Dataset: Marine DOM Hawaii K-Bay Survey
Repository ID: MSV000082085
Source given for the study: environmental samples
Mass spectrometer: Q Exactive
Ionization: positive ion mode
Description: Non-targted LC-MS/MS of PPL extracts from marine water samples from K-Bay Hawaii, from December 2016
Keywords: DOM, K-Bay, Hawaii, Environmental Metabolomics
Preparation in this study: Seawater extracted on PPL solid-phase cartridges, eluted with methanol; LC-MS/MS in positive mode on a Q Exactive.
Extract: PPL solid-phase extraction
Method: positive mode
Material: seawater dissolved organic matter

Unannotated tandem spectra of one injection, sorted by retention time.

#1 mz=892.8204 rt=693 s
539.2410	7
555.4858	48
556.4892	19
892.8208	100

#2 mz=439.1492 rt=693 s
87.0442	10
371.1629	100
372.1663	29
399.2026	4

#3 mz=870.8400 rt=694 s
90.9767	7
158.9643	10
196.1695	100
197.1732	10
213.1961	32
214.1995	4
226.9517	18
362.9254	5
516.4779	8
533.2525	10
533.5043	19
534.5079	6
593.2751	9

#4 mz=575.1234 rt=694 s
90.9768	4
371.1629	100
372.1660	24
439.1498	21
440.1547	8

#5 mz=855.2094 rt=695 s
87.0442	3
87.9080	2
90.9767	16
91.0573	9
93.0543	2
107.9668	7
158.9641	30
175.9539	2
219.7743	2
225.0433	2
225.1807	2
226.9518	52
243.9423	20
287.0056	2
300.0635	3
301.0585	2
311.9290	2
356.0711	2
357.0686	3
358.0698	3
361.0231	2
362.0280	3
362.9276	8
371.1647	3
379.9174	3
419.1424	2
430.9151	4
447.9056	11
855.2070	100

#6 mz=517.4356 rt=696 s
90.9766	22
107.9669	19
109.0762	5
152.1784	5
158.9641	21
226.9512	9
377.7983	5
517.4346	100

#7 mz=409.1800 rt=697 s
80.9481	4
89.0420	4
90.9766	4
116.0529	84
117.0564	4
156.1388	3
172.1155	100
173.1187	12
204.0878	26

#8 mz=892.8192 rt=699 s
539.2424	7
555.4860	46
556.4893	18
892.8207	100

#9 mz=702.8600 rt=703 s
90.9767	38
158.9642	48
226.9516	100
227.9551	4
294.9376	5
362.9264	19
430.9133	4

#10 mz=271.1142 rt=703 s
90.9764	2
122.0876	2
124.0869	9
135.0028	50
136.0061	2
148.0868	9
149.0702	3
161.1261	2
162.9976	16
184.8883	3
189.1132	2
213.1144	3
225.1107	3
230.1403	55
231.1238	23
254.2480	18
260.2816	2
271.1147	100

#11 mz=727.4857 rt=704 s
82.0265	4
88.8724	4
89.0598	8
90.9766	5
158.9639	17
212.8112	4
226.9521	7
252.8775	8
314.9697	5
320.8630	9
371.1652	15
470.2837	5
686.4398	27
687.4427	8
727.4766	100

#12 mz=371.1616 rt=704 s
82.9450	9
89.0599	5
90.9767	12
91.0572	8
95.9595	5
107.9667	13
166.8360	5
200.9212	5
213.1152	6
268.1511	7
268.7419	6
283.2606	7
326.9262	5
371.1620	100

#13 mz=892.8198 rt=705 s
226.9514	2
385.1789	4
539.2415	3
555.4859	49
556.4891	18
892.8204	100

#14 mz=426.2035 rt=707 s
385.1786	100
386.1818	29

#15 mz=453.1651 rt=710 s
80.9480	4
90.9768	6
301.1402	4
371.1633	10
372.1666	3
385.1784	100
386.1818	29
413.2092	8
413.2660	29

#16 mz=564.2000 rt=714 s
90.9767	4
107.9664	8
158.9644	4
209.1171	13
210.1206	4
237.1108	5
238.1152	5
281.2947	25
282.2784	100
299.3048	18
309.3256	24
310.3097	90
327.3362	17

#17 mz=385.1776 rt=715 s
90.9765	4
107.9664	7
181.9496	9
324.3260	8
325.3305	3
330.7397	2
385.1788	100

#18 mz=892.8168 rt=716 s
91.9254	2
555.4857	46
556.4899	17
892.8204	100

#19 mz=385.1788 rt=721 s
90.9765	2
91.9232	2
91.9283	3
107.9669	6
147.0144	2
181.9502	3
324.3258	9
385.1789	100

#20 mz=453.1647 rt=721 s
80.9481	6
90.9767	5
371.1627	21
372.1666	5
385.1785	100
386.1817	30
413.2091	9
413.2660	9

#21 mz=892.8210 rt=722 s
90.9765	2
158.9640	2
385.1792	3
555.4866	44
556.4905	19
582.6637	1
877.4761	1
892.8207	100

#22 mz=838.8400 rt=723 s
87.0442	6
90.9767	29
158.9642	37
226.9517	100
227.9553	4
294.9390	5
362.9268	27
430.9140	19
431.9167	4

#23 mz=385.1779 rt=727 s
107.9669	17
162.9991	5
181.9499	4
194.2393	4
324.3246	24
325.3321	6
385.1794	100

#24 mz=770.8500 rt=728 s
90.9767	37
158.9642	51
226.9517	100
227.9548	4
294.9387	3
362.9264	24
430.9142	10

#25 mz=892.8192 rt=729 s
90.9767	2
158.9644	2
226.9515	7
555.4865	40
556.4918	15
892.8206	100

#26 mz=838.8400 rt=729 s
87.0442	5
90.9766	28
158.9641	43
226.9516	100
227.9548	4
294.9388	4
362.9267	25
430.9137	21

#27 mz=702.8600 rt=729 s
90.9767	38
158.9641	48
226.9516	100
227.9549	4
294.9380	6
362.9266	23
430.9131	5

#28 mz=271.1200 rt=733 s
124.0871	5
135.0028	100
136.0065	4
148.0866	14
149.0703	4
162.9979	28
184.8892	6
212.9264	3
225.1100	12
230.1404	65
231.1237	28
254.2475	13

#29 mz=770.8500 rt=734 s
90.9767	36
158.9642	51
226.9517	100
227.9557	5
294.9392	4
362.9268	22
430.9143	11

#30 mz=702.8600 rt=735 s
90.9767	36
158.9642	47
226.9516	100
227.9553	4
294.9389	6
362.9265	20
430.9134	6

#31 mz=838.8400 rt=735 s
87.0440	6
90.9767	28
158.9641	46
226.9517	100
227.9552	3
294.9387	5
362.9263	30
430.9140	21
583.2512	4

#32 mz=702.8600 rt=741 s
90.9766	37
158.9641	52
226.9515	100
227.9549	4
294.9377	5
362.9264	19
430.9137	5

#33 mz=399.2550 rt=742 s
83.0857	27
98.9841	8
101.0960	57
124.9995	6
143.0106	24
156.1383	8
199.0728	100
299.1621	47
300.1637	7
311.2927	10
385.4152	6

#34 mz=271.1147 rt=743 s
90.9768	3
124.0869	4
135.0028	54
148.0867	7
149.0707	3
158.0875	2
162.9974	14
189.1129	2
230.1399	44
231.1245	15
254.2477	8
271.1147	100

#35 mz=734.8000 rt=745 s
90.9767	50
158.9642	61
226.9517	100
294.9380	4
362.9266	12

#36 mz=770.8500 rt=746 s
90.9767	33
158.9642	43
226.9517	100
227.9553	4
294.9379	5
362.9263	21
430.9139	10

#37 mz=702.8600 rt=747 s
90.9767	38
158.9642	54
226.9517	100
227.9550	5
294.9383	5
362.9265	22
430.9141	5

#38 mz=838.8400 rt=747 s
87.0441	3
90.9766	27
158.9642	46
226.9516	100
227.9550	4
294.9381	6
362.9265	23
430.9135	18

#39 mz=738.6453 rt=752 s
87.0441	5
457.3760	54
458.3795	16
738.6475	100

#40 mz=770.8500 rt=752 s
90.9766	33
158.9641	47
226.9515	100
227.9548	4
294.9377	5
362.9263	25
430.9139	10
